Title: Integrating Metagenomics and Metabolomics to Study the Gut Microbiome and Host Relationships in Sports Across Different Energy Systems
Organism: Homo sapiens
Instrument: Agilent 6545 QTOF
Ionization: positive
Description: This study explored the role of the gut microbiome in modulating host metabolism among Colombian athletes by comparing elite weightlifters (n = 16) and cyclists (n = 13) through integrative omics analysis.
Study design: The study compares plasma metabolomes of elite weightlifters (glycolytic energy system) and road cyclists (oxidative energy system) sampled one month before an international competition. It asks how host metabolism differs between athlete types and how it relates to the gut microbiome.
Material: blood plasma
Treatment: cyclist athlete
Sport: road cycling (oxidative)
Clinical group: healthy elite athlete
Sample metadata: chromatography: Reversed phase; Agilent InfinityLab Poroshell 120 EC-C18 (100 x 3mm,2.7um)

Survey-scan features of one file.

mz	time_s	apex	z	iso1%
478.330	683	1.9e4	1	27
1004.158	683	1.7e4	-	-
1044.585	683	1.6e4	1	61
595.259	683	1.5e4	1	50
98.984	683	1.4e4	-	-
755.987	683	1.1e4	2	91
1080.563	683	9.4e3	1	70
496.343	684	1.4e6	-	-
528.309	685	1.0e4	1	25
546.356	686	1.1e5	1	31
118.086	688	9.5e3	-	-
570.356	689	9.8e4	1	33
431.316	689	2.4e4	1	33
332.332	691	9.5e3	1	23
454.294	695	1.2e5	1	24
313.274	695	1.9e4	1	18
235.170	695	1.6e4	-	-
504.309	696	1.5e4	1	26
104.107	699	1.1e5	1	6
478.331	699	4.9e4	1	27
1003.658	699	3.2e4	2	75
1018.131	699	3.0e4	2	150
125.000	699	1.9e4	-	-
522.798	699	1.5e4	2	101
755.987	699	1.4e4	2	67
770.465	699	1.1e4	2	149
991.681	700	1.5e6	1	88
497.348	700	1.5e6	1	35
496.436	700	6.2e5	-	-
496.457	700	4.3e5	-	-
496.483	700	3.4e5	-	-
546.357	700	3.1e5	1	30
184.074	700	1.9e5	1	6
1041.691	700	1.6e5	1	58
498.392	700	4.8e4	-	-
258.110	700	1.4e4	-	-
524.301	700	1.3e4	2	54
992.759	701	8.5e4	-	-
1013.657	701	6.3e4	1	58
1015.634	701	3.3e4	1	53
1029.630	701	1.1e4	1	60
1002.658	702	2.1e4	2	109
1044.586	702	2.0e4	1	59
595.259	702	1.3e4	1	57
518.323	703	1.2e5	1	25
534.296	703	3.2e4	1	26
480.309	703	1.3e4	1	32
339.290	703	1.1e4	1	24
1080.563	703	1.0e4	1	50
538.309	703	1.0e4	1	23
1017.690	703	1.0e4	-	-
400.343	704	1.0e5	1	24
523.404	707	2.7e4	-	-
522.358	708	9.0e5	1	30
332.332	708	9.0e4	1	23
544.339	708	6.4e4	1	30
560.312	708	1.6e4	1	31
1043.706	708	1.5e4	1	69
528.310	708	1.1e4	1	26
570.356	712	5.5e4	1	33
284.332	712	4.2e4	1	19
480.309	718	1.4e5	1	25
510.356	718	2.1e4	1	27
339.290	719	2.0e4	1	26
426.358	720	1.4e5	1	27
546.355	721	4.4e4	1	29
438.298	721	1.4e4	1	23
482.361	722	1.4e5	1	27
522.364	723	1.5e6	-	-
523.361	723	1.2e6	1	22
1043.707	723	8.7e5	1	59
184.073	723	7.2e4	1	5
1065.687	723	7.2e4	1	57
104.107	723	6.3e4	1	7
1003.710	723	2.9e4	1	51
1054.688	723	2.2e4	2	129
504.345	723	2.0e4	1	31
1070.160	723	1.9e4	2	139
1096.617	723	1.8e4	1	60
621.274	723	1.3e4	1	38
795.011	723	9.9e3	2	88
1081.661	723	9.5e3	1	77
550.316	723	9.0e3	2	80
544.338	724	1.3e5	1	32
560.312	724	3.5e4	1	33
1001.695	725	2.7e4	1	59
480.346	726	1.9e5	1	27
399.251	732	2.0e4	1	23
548.372	732	1.2e4	1	28
522.399	733	1.7e4	-	-
233.190	734	2.3e4	1	17
572.372	735	5.2e4	1	31
510.356	736	1.2e5	1	29
532.338	736	9.6e3	-	-
326.379	742	1.2e5	1	24
508.377	745	6.4e4	1	32
510.357	746	3.3e5	1	27
532.338	746	2.4e4	1	28
104.107	746	9.7e3	-	-
548.372	748	7.9e4	1	30
